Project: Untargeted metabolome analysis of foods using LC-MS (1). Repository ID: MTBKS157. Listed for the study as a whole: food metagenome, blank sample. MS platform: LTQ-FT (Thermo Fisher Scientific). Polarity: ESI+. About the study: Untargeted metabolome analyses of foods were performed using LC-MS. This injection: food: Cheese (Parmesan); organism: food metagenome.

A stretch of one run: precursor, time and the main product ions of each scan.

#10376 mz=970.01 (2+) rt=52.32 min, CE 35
735.41:63 806.44:68 807.46:28 887.84:47 1133.67:100 1134.66:59 1204.70:89 1205.76:56 1448.78:27 1940.03:46

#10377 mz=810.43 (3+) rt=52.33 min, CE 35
560.34:13 739.19:20 886.46:19 927.33:9 935.94:51 936.68:26 971.66:80 1093.35:23 1094.02:100 1988.21:20

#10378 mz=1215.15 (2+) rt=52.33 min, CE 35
560.34:21 1094.23:62 1773.04:22 1871.26:61 1872.12:93 1873.04:31 1942.25:48 1943.20:100 1944.21:27 1962.81:29

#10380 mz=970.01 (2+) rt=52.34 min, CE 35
735.38:54 736.42:49 806.47:57 807.45:58 887.95:34 1133.72:58 1134.67:96 1204.71:53 1205.74:100 1206.77:34

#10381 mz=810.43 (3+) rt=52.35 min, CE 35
560.38:17 739.60:15 886.40:23 935.99:71 936.69:26 971.79:89 1093.57:100 1094.29:60 1981.95:20 1993.67:20

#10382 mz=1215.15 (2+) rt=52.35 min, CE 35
560.34:18 1094.25:56 1871.10:61 1872.10:100 1873.13:26 1942.10:34 1943.11:91 1944.09:29 1961.34:18 1965.25:29

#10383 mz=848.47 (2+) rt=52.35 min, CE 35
491.38:19 735.39:74 766.13:56 806.42:77 807.45:18 890.62:98 891.60:25 961.62:100 962.62:26 1205.74:52

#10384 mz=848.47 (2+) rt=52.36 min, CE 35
491.37:17 716.44:9 735.41:71 766.01:53 791.57:13 806.44:70 890.54:93 905.42:10 961.61:100 1205.76:51

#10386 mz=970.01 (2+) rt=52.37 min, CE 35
735.42:62 736.41:52 806.43:56 807.46:55 1133.64:58 1134.68:100 1135.69:46 1204.74:52 1205.73:94 1206.71:43

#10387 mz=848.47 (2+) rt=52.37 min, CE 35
735.41:85 766.23:71 806.43:72 807.49:30 890.59:100 891.66:33 961.61:95 962.68:43 1205.77:53 1206.75:29

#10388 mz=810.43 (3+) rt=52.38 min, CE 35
489.26:14 560.34:14 739.64:17 886.43:27 936.23:80 971.51:82 972.18:28 1093.62:100 1094.39:60 1958.85:26

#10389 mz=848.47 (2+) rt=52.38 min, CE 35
491.31:15 716.44:19 735.37:70 765.93:58 791.57:9 806.41:72 890.65:100 905.48:7 961.70:99 1205.72:52

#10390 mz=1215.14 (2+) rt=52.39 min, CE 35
560.32:21 1094.26:47 1871.24:59 1872.16:100 1873.19:20 1942.07:40 1943.12:93 1944.30:36 1986.54:32 1992.77:21

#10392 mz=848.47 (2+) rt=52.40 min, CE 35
491.38:20 716.42:9 735.40:62 766.01:56 791.59:14 806.53:67 890.58:94 905.60:6 961.64:100 1205.72:74

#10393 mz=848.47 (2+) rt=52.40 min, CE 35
735.36:70 766.17:81 806.42:78 807.54:20 890.60:100 891.61:27 961.65:95 962.71:34 1205.74:54 1206.83:26

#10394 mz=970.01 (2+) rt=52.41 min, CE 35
735.45:60 736.39:49 806.44:69 807.47:66 1133.82:83 1134.70:100 1135.73:41 1204.72:53 1205.73:99 1206.73:41

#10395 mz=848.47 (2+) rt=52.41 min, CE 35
735.39:82 766.01:42 766.62:37 806.43:73 890.60:98 891.65:44 961.68:100 962.68:41 1205.77:50 1206.75:35

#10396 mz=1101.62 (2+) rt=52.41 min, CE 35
1057.55:13 1145.67:17 1937.04:18 1938.84:25 1957.93:13 1970.67:14 1976.40:13 1985.23:20 1986.64:11 1990.56:100

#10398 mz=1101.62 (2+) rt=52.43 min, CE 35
1057.64:88 1145.69:100 1156.44:13 1727.88:14 1915.17:24 1942.43:18 1956.47:35 1982.73:15 1988.59:15 1989.62:30

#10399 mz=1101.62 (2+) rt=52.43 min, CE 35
1885.97:53 1930.21:36 1938.78:100 1960.73:28 1982.11:41 1985.92:44 1988.28:54 1989.86:21 1990.55:70 1994.96:46

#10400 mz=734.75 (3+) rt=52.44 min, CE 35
685.12:39 1057.46:13 1145.90:13 1871.48:25 1897.03:13 1973.14:16 1990.07:42 1992.05:18 1992.75:18 1993.77:100

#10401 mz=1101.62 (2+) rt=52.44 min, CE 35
1057.53:100 1058.61:66 1145.63:75 1146.66:62 1728.74:34 1874.17:63 1954.84:68 1976.78:37 1980.05:100 1993.54:36

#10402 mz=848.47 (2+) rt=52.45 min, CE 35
735.37:76 765.94:43 766.55:29 806.43:73 807.46:32 890.58:89 891.58:40 961.65:100 962.66:45 1205.74:50

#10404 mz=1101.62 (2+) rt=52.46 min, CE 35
1810.71:8 1892.51:14 1928.83:8 1950.18:15 1967.30:9 1968.79:14 1984.61:100 1992.50:90 1996.23:25 1999.40:18

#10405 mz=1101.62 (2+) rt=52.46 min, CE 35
1816.50:27 1902.76:72 1924.63:32 1927.11:30 1934.45:24 1943.02:30 1958.87:12 1969.16:19 1997.82:12 1999.44:100

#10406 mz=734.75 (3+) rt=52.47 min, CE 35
573.40:26 908.56:27 1027.12:23 1145.76:29 1921.47:23 1926.09:100 1967.92:67 1971.91:57 1978.12:68 1985.24:89

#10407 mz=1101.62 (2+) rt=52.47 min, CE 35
1027.37:19 1046.63:14 1057.59:91 1058.57:43 1145.62:100 1146.69:50 1156.57:12 1898.22:15 1984.73:18 1994.23:16

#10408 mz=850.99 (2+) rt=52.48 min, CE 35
632.94:22 735.89:40 742.50:14 792.42:100 803.35:13 898.69:19 959.61:16 1151.78:16 1260.70:59 1470.88:50

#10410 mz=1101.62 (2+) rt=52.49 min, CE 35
1917.46:17 1926.25:86 1933.77:30 1936.02:90 1945.87:66 1947.47:22 1977.48:16 1980.00:100 1988.15:18 1998.36:27

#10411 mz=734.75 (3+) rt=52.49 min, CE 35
573.33:55 685.03:100 908.55:34 1027.19:54 1057.59:39 1145.62:72 1938.90:39 1943.51:91 1971.30:33 1979.12:74

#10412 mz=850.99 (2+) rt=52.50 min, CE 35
632.94:19 735.89:29 742.39:10 792.41:100 803.30:16 898.69:14 959.57:13 1151.77:19 1260.73:54 1470.85:40

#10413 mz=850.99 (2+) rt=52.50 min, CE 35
735.67:55 767.62:59 792.37:100 891.57:41 892.62:32 962.72:42 963.63:48 1208.72:38 1260.83:38 1470.79:51

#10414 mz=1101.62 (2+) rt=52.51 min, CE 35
1027.32:18 1046.63:18 1057.57:100 1058.58:53 1145.77:100 1146.73:55 1904.38:15 1987.15:13 1993.03:19 1996.17:17

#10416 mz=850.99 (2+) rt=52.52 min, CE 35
736.38:46 737.43:52 767.18:75 792.41:100 891.69:44 892.71:59 963.64:53 1260.73:74 1470.57:38 1471.23:37

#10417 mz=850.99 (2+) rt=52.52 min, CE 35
441.29:11 632.95:17 735.93:40 792.47:100 803.32:11 898.73:16 959.66:14 1151.85:17 1260.74:50 1470.87:43

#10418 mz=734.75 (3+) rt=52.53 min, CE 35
573.38:48 684.94:100 908.63:29 1027.12:32 1057.54:39 1145.69:81 1961.00:34 1965.79:23 1978.78:93 1984.83:29

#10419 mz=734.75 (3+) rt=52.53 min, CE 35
573.41:62 685.12:100 908.53:34 1027.19:46 1057.59:34 1145.63:53 1146.76:21 1941.31:19 1986.31:19 1997.14:17

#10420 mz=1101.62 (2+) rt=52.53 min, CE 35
1027.96:26 1057.64:70 1058.56:100 1059.63:45 1145.66:80 1146.74:94 1147.79:34 1892.36:24 1988.14:21 1991.79:37

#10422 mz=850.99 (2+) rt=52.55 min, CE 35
633.03:15 735.93:37 767.62:16 792.40:100 808.40:14 892.71:14 898.76:17 1151.87:13 1260.82:50 1470.81:36

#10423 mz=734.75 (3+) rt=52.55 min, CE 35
573.31:55 583.52:16 684.98:100 864.47:17 908.52:36 1027.05:44 1057.65:39 1145.67:60 1963.42:78 1970.59:21

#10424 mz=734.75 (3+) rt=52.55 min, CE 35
475.23:14 573.44:61 685.08:100 864.64:17 908.48:31 1027.24:50 1046.64:19 1057.53:32 1145.64:61 1146.73:19

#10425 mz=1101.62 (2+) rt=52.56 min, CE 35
1027.87:23 1057.60:74 1058.65:100 1059.66:47 1145.70:70 1146.69:97 1147.67:45 1730.03:17 1981.54:16 1990.17:18

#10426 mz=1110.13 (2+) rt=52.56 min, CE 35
1856.32:100 1907.78:27 1912.91:72 1950.45:43 1965.51:48 1973.14:85 1976.26:39 1984.59:61 1985.43:46 1992.82:30

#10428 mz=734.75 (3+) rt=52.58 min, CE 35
573.38:67 684.97:100 908.59:33 1026.93:46 1057.64:46 1145.67:95 1912.60:23 1948.56:61 1990.30:28 1999.60:57

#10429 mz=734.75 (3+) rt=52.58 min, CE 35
475.20:12 573.42:50 685.16:100 908.49:31 1027.24:41 1046.65:13 1057.56:27 1145.66:58 1146.69:20 1915.51:27

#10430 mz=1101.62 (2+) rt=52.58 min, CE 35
1027.80:30 1057.69:77 1058.61:80 1059.65:41 1128.75:17 1145.64:81 1146.72:100 1147.77:42 1980.90:15 1988.57:15

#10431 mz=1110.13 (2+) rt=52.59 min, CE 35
1858.93:33 1951.79:55 1953.71:26 1965.81:41 1982.60:100 1987.90:32 1990.72:68 1993.83:44 1996.55:53 1998.46:45

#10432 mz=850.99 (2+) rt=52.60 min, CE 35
633.10:19 736.09:33 792.59:100 803.34:12 898.70:10 1151.78:12 1260.77:41 1261.85:16 1470.87:28 1471.97:15

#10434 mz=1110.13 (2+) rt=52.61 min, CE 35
1093.69:5 1795.04:7 1895.02:5 1950.73:23 1963.56:5 1984.50:100 1992.61:4 1993.68:9 1995.19:5 1997.12:8

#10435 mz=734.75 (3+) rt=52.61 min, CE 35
524.03:14 573.59:48 685.30:100 908.54:22 1027.52:56 1057.63:23 1058.61:16 1145.68:40 1146.71:30 1997.05:14

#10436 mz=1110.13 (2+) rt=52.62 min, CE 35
1833.13:35 1929.95:19 1931.54:35 1938.13:22 1959.17:100 1974.86:36 1977.14:38 1982.32:41 1984.01:26 1995.42:37

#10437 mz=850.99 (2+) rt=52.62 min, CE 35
633.03:19 736.00:36 792.63:100 803.36:13 898.64:14 1151.81:13 1260.76:38 1261.85:16 1470.86:26 1472.01:16

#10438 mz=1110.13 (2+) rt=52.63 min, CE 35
1821.42:31 1878.48:24 1883.04:42 1897.34:25 1919.59:17 1937.35:44 1949.45:24 1960.47:100 1975.26:58 1983.93:16

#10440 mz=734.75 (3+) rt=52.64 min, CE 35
573.34:33 573.97:17 685.29:100 908.48:20 909.59:13 1027.43:45 1057.57:18 1058.57:13 1145.71:33 1146.68:23

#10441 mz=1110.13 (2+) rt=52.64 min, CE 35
1831.55:47 1879.12:25 1902.44:26 1948.48:39 1955.70:100 1965.76:52 1970.46:47 1979.50:27 1989.11:42 1999.73:35

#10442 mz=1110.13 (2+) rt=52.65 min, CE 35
1882.89:20 1907.95:61 1936.67:43 1952.04:24 1955.74:18 1971.10:100 1978.33:28 1982.51:19 1994.76:51 1999.88:36

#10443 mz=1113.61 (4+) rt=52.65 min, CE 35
1038.62:79 1039.34:42 1057.59:49 1079.64:65 1080.61:76 1168.72:36 1474.81:51 1751.02:46 1966.59:100 1991.75:45

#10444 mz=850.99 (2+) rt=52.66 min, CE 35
633.22:16 736.12:34 792.61:100 803.33:11 898.66:13 1151.86:12 1260.76:33 1261.78:15 1470.86:30 1471.99:16

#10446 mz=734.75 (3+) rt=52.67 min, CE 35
573.55:55 685.30:100 865.06:17 908.50:28 1027.08:22 1027.70:46 1057.56:18 1058.58:17 1145.66:52 1146.67:38

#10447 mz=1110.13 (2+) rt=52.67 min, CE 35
1877.55:14 1940.33:13 1950.78:60 1963.18:100 1964.56:16 1967.26:39 1980.25:17 1985.05:18 1996.24:16 1999.32:14

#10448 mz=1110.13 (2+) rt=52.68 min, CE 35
1892.00:27 1929.12:100 1931.09:47 1942.39:25 1943.45:33 1953.75:30 1961.44:22 1989.41:36 1992.27:31 1996.59:98

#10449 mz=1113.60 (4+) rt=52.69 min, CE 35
1038.59:100 1039.31:38 1056.64:45 1057.41:65 1079.66:70 1080.67:76 1474.93:71 1751.06:66 1970.26:51 1997.04:44

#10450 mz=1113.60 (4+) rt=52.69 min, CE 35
1039.01:91 1057.29:81 1079.56:60 1080.69:100 1081.63:67 1146.76:45 1474.88:49 1752.09:45 1975.11:79 1981.78:83

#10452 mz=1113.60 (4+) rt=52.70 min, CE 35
1038.63:77 1039.27:78 1057.35:94 1079.78:100 1080.69:83 1474.87:66 1912.49:70 1946.83:73 1948.92:91 1981.18:73

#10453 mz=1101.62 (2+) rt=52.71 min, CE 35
1888.79:92 1910.19:100 1928.89:37 1957.23:37 1971.79:93 1973.27:61 1980.03:40 1984.42:48 1986.93:65 1989.24:48

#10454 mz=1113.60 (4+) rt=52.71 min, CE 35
1039.02:100 1039.81:49 1057.20:82 1080.63:90 1081.57:84 1475.83:48 1752.04:58 1914.03:64 1917.80:54 1981.05:66

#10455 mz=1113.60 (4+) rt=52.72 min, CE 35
1039.06:100 1039.88:34 1057.54:88 1080.60:78 1081.67:60 1475.13:46 1476.05:37 1947.72:58 1978.41:45 1991.80:45

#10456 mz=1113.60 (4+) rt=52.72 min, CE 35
875.95:38 1038.61:100 1039.24:37 1056.65:70 1057.46:45 1079.67:72 1080.69:85 1168.71:36 1474.82:56 1751.14:44

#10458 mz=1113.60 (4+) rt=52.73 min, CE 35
1039.26:100 1057.30:93 1079.68:53 1080.61:66 1081.70:50 1475.83:43 1932.92:55 1946.32:77 1969.99:39 1984.53:68

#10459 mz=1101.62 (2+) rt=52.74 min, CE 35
1057.66:39 1058.60:62 1059.52:39 1145.60:39 1146.73:65 1147.73:48 1941.88:57 1955.99:52 1987.43:44 1989.04:100

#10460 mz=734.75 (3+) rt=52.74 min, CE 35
573.56:20 685.75:62 1027.96:17 1146.27:13 1899.40:15 1940.00:100 1981.91:55 1992.09:20 1994.41:22 1998.31:16

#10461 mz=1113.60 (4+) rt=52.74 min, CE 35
1039.42:86 1057.49:63 1080.67:58 1081.70:50 1082.78:30 1475.80:36 1476.93:33 1880.76:53 1963.18:100 1991.18:46

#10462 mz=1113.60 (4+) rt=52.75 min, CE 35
875.94:22 1038.60:100 1056.76:50 1079.55:61 1080.64:68 1146.75:31 1168.72:29 1473.88:31 1474.91:50 1751.08:46

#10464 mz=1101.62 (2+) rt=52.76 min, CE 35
1057.59:60 1058.60:95 1059.56:64 1145.60:62 1146.72:100 1147.73:64 1945.88:37 1979.75:35 1985.43:25 1992.50:27

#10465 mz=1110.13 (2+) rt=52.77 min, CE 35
1852.53:15 1911.29:27 1952.15:11 1957.45:100 1979.10:15 1986.59:13 1988.89:49 1989.94:14 1990.62:16 1997.96:10

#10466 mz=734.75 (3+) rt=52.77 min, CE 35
573.53:14 685.70:31 1027.90:11 1146.75:12 1931.84:16 1957.09:19 1972.39:33 1983.43:100 1987.85:42 1998.58:18

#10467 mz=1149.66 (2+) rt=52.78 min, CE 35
1039.64:84 1131.70:23 1138.80:11 1241.72:12 1259.77:100 1957.05:13 1970.44:16 1975.80:16 1983.36:15 1992.93:12

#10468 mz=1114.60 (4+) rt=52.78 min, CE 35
1039.47:62 1057.44:54 1079.67:27 1080.60:42 1081.61:42 1168.66:26 1475.79:30 1751.45:24 1971.96:29 1997.36:100

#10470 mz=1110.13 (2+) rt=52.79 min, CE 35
1920.59:9 1927.32:15 1941.57:12 1955.82:13 1968.94:10 1976.68:9 1986.35:10 1992.49:8 1995.86:10 1997.31:100

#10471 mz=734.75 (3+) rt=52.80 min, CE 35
573.60:48 685.62:100 909.46:15 1027.89:60 1057.80:15 1145.80:17 1146.79:43 1147.70:23 1922.91:59 1984.85:22

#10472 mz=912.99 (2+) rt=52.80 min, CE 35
735.42:74 736.51:23 806.46:76 830.67:56 1019.65:100 1020.68:31 1090.64:93 1091.73:34 1334.76:40 1335.79:22

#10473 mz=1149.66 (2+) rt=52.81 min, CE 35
1131.68:11 1877.27:16 1917.36:6 1950.09:7 1956.84:100 1963.22:25 1976.00:22 1977.64:6 1983.40:18 1992.71:6

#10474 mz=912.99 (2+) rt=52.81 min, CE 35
491.32:13 735.49:62 781.01:8 806.41:56 830.46:28 1019.72:93 1072.80:11 1090.63:100 1334.74:39 1355.65:8

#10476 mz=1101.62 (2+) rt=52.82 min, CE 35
1027.13:14 1046.72:12 1057.62:99 1127.82:11 1145.74:100 1156.53:12 1727.92:13 1893.92:9 1943.59:7 1986.01:9

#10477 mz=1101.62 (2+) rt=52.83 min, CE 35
1932.90:45 1947.81:22 1956.25:31 1975.90:31 1977.42:18 1982.45:100 1983.41:28 1984.32:25 1991.02:72 1995.89:31

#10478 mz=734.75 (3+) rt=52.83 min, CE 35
573.29:54 583.41:18 685.07:100 908.55:33 1027.14:45 1046.62:17 1057.64:45 1145.66:64 1906.34:34 1997.90:18

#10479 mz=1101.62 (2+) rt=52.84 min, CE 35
1046.63:12 1057.59:100 1058.61:42 1127.62:14 1145.63:94 1146.73:57 1156.58:12 1941.03:16 1972.95:23 1979.99:18

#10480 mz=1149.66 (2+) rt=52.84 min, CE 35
1039.60:76 1083.94:13 1131.74:12 1259.61:100 1841.94:10 1877.70:9 1943.91:8 1968.98:27 1977.10:30 1989.82:16

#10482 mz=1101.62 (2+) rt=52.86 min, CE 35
1027.14:13 1046.63:12 1057.63:83 1127.59:10 1145.67:100 1156.72:11 1727.98:11 1952.83:11 1959.21:12 1989.06:18

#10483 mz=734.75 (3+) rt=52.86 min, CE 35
573.38:47 583.34:17 685.05:100 908.52:36 1027.09:39 1046.61:19 1057.62:40 1145.62:70 1930.51:15 1989.24:20

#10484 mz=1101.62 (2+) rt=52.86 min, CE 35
1891.29:38 1897.91:24 1937.75:26 1938.45:78 1947.22:84 1950.43:42 1966.94:28 1970.67:100 1984.42:32 1990.40:69

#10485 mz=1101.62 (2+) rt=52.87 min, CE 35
1027.27:20 1057.61:88 1058.59:37 1127.69:12 1145.72:100 1146.81:34 1727.95:9 1728.98:11 1992.69:13 1999.69:12

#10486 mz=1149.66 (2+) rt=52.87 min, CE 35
1913.57:10 1935.13:100 1941.05:8 1954.17:9 1957.06:9 1961.38:17 1970.45:16 1980.63:81 1988.99:28 1994.39:22

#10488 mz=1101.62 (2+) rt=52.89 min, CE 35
857.33:7 1027.06:18 1046.73:11 1057.52:87 1127.82:14 1145.63:100 1156.65:12 1727.97:15 1937.74:22 1999.53:5

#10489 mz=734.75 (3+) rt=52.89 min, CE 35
573.26:22 685.08:30 908.54:11 1027.57:10 1057.55:11 1145.67:29 1944.30:7 1947.52:24 1974.73:100 1991.89:8

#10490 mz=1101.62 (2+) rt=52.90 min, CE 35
1800.44:51 1843.55:47 1864.07:31 1887.12:27 1913.54:100 1961.08:68 1972.51:62 1975.21:58 1983.48:37 1987.35:42

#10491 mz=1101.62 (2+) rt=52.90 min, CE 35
1027.52:12 1046.60:13 1057.64:95 1058.60:45 1127.72:14 1145.68:100 1146.77:61 1156.54:13 1976.80:23 1987.75:15

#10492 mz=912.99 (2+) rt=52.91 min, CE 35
735.37:75 806.44:81 807.52:19 830.68:58 1019.64:100 1020.72:33 1090.69:96 1091.70:36 1334.75:35 1335.78:22

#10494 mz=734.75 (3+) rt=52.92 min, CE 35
573.33:58 684.96:100 809.53:13 908.64:33 1027.09:34 1046.59:16 1057.61:35 1145.67:72 1932.49:15 1987.75:26

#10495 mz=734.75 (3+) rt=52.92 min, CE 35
573.48:61 583.45:15 685.15:100 908.55:31 1027.26:39 1046.65:14 1057.54:27 1145.61:56 1146.71:16 1988.06:38

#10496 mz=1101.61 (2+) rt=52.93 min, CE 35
1027.94:24 1057.62:71 1058.53:94 1059.68:50 1145.63:72 1146.64:100 1147.70:45 1157.61:21 1945.36:20 1962.91:45

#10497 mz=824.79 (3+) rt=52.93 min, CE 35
630.41:68 766.59:29 1213.57:70 1259.75:53 1880.38:31 1920.78:34 1928.27:100 1957.11:71 1961.02:69 1973.75:77

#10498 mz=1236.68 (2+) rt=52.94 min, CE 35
1818.15:20 1931.76:35 1947.96:12 1974.04:100 1978.09:15 1979.45:12 1986.40:36 1993.09:69 1994.24:17 1998.33:22

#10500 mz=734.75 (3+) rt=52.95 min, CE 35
573.27:64 684.98:100 908.60:48 1027.05:39 1046.68:23 1057.67:56 1145.72:78 1895.18:27 1929.20:14 1982.67:18

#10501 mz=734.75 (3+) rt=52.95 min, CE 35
573.35:57 573.97:17 685.14:100 908.55:28 1027.18:40 1046.58:18 1057.60:33 1145.70:73 1146.77:18 1987.14:40

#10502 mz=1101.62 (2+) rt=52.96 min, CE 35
1057.60:47 1058.66:74 1059.67:39 1145.67:52 1146.71:65 1147.80:35 1948.99:23 1983.43:34 1986.62:100 1995.54:50

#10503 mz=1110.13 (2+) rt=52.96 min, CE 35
1871.66:17 1939.04:38 1940.78:24 1942.89:52 1944.70:39 1964.63:17 1968.63:27 1982.27:15 1990.46:31 1998.59:100

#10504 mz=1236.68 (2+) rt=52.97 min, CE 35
1218.69:6 1890.87:11 1948.62:6 1963.64:6 1974.74:100 1976.28:36 1977.45:29 1983.56:10 1996.35:12 1998.56:6

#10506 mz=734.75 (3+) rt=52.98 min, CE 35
475.33:17 573.31:56 583.51:23 684.93:100 908.62:39 1027.08:40 1046.65:19 1057.67:41 1145.73:82 1987.65:21

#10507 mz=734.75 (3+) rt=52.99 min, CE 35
573.25:43 583.38:19 685.16:100 908.58:28 1027.27:37 1046.53:21 1057.57:20 1145.66:51 1951.03:42 1999.93:49

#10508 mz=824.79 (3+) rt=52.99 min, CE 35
919.69:26 1881.20:33 1909.58:31 1926.34:28 1927.59:32 1946.13:24 1974.45:23 1985.04:40 1992.72:100 1993.55:32

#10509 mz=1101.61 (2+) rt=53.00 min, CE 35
990.83:20 1897.82:25 1938.07:34 1954.40:23 1962.26:82 1964.15:57 1968.85:97 1975.35:22 1995.86:100 1998.45:38

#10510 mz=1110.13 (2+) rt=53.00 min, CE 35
1055.51:42 1870.01:100 1956.04:21 1959.81:59 1962.86:92 1974.56:40 1977.03:40 1984.69:14 1991.54:19 1999.85:29

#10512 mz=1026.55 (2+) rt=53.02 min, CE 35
735.40:60 806.39:68 944.25:30 1147.68:13 1246.72:100 1247.78:28 1317.79:98 1318.78:28 1561.83:22 1995.90:10

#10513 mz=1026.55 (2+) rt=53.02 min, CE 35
735.53:56 806.49:58 1246.85:87 1317.74:100 1561.89:28 1923.73:22 1976.41:30 1978.55:22 1982.16:52 1984.72:26

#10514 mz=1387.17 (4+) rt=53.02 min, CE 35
1895.80:59 1896.73:44 1903.69:48 1909.37:100 1937.02:26 1960.92:63 1975.83:28 1987.73:39 1995.62:67 1996.43:28

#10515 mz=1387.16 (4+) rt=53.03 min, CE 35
1142.69:10 1278.35:9 1913.58:15 1920.07:23 1923.70:29 1932.64:10 1977.50:44 1981.10:9 1984.78:10 1985.82:100

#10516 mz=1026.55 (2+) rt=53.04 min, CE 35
735.41:67 736.44:25 806.43:82 807.48:32 944.36:36 1246.76:100 1247.79:85 1317.74:91 1318.77:80 1561.90:24
